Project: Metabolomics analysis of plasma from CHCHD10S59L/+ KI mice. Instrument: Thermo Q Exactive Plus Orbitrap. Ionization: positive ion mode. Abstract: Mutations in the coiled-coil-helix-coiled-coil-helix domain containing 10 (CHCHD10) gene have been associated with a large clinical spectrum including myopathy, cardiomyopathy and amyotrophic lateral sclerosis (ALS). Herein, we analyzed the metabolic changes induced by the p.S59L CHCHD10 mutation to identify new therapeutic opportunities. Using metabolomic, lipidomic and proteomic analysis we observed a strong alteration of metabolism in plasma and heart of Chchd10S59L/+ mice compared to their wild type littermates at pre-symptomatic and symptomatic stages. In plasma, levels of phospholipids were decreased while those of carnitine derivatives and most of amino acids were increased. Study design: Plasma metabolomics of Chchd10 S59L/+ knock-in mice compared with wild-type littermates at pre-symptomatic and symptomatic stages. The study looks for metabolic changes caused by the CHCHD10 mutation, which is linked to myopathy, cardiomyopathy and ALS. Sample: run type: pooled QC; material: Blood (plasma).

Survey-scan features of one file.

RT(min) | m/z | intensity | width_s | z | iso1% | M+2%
15.27 | 160.061 | 1.0e7 | 43 | 1 | 8 | -
15.30 | 315.081 | 1.1e7 | 50 | - | - | -
15.34 | 177.087 | 1.3e8 | 7 | 1 | 7 | 1
15.34 | 191.103 | 2.7e7 | 16 | 1 | 8 | 1
15.34 | 102.056 | 1.3e7 | 8 | 1 | 5 | 1
15.37 | 331.046 | 2.0e7 | 36 | 1 | 12 | -
15.38 | 167.013 | 1.6e7 | 58 | - | - | -
15.38 | 125.987 | 1.5e7 | 99 | 1 | 3 | -
15.38 | 187.072 | 1.1e7 | 7 | 1 | 7 | -
15.40 | 84.960 | 6.8e6 | 47 | - | - | -
15.46 | 161.129 | 3.6e7 | 9 | 1 | 8 | 1
15.52 | 235.093 | 6.7e6 | 34 | - | - | -
15.52 | 189.087 | 5.5e6 | 27 | 1 | 9 | -
15.79 | 170.093 | 7.0e7 | 10 | 1 | 8 | -
15.80 | 147.113 | 1.3e7 | 16 | 1 | 8 | -
16.39 | 258.111 | 9.8e8 | 6 | 1 | 9 | 1
16.39 | 104.108 | 3.1e7 | 6 | - | - | -
16.39 | 280.093 | 6.1e6 | 6 | 1 | 10 | -
16.40 | 515.214 | 6.9e7 | 3 | 1 | 17 | 4
16.40 | 184.074 | 4.1e6 | 6 | 1 | 7 | -
16.43 | 258.154 | 5.0e6 | 2 | - | - | -
16.51 | 198.124 | 4.1e7 | 5 | 1 | 10 | -
16.52 | 154.134 | 1.4e7 | 5 | 1 | 9 | -
16.71 | 343.667 | 1.6e7 | 6 | 2 | 36 | -
17.07 | 184.074 | 5.3e7 | 7 | 1 | 5 | 1
17.07 | 175.145 | 1.6e7 | 6 | - | - | -
17.69 | 241.130 | 1.8e7 | 2 | 1 | 11 | 1
17.75 | 246.182 | 9.3e6 | 3 | 1 | 12 | 1
17.82 | 242.643 | 6.7e6 | 3 | 2 | 23 | -
17.90 | 189.160 | 9.9e7 | 3 | 1 | 10 | -
17.90 | 242.114 | 2.3e7 | 2 | 1 | 10 | 1
17.90 | 347.019 | 4.0e6 | 20 | 1 | 11 | -
17.95 | 293.099 | 7.5e7 | 22 | 1 | 11 | -
18.06 | 315.081 | 5.8e6 | 34 | - | - | -
18.11 | 235.093 | 1.2e7 | 27 | 1 | 9 | -
18.24 | 205.082 | 3.7e6 | 38 | - | - | -
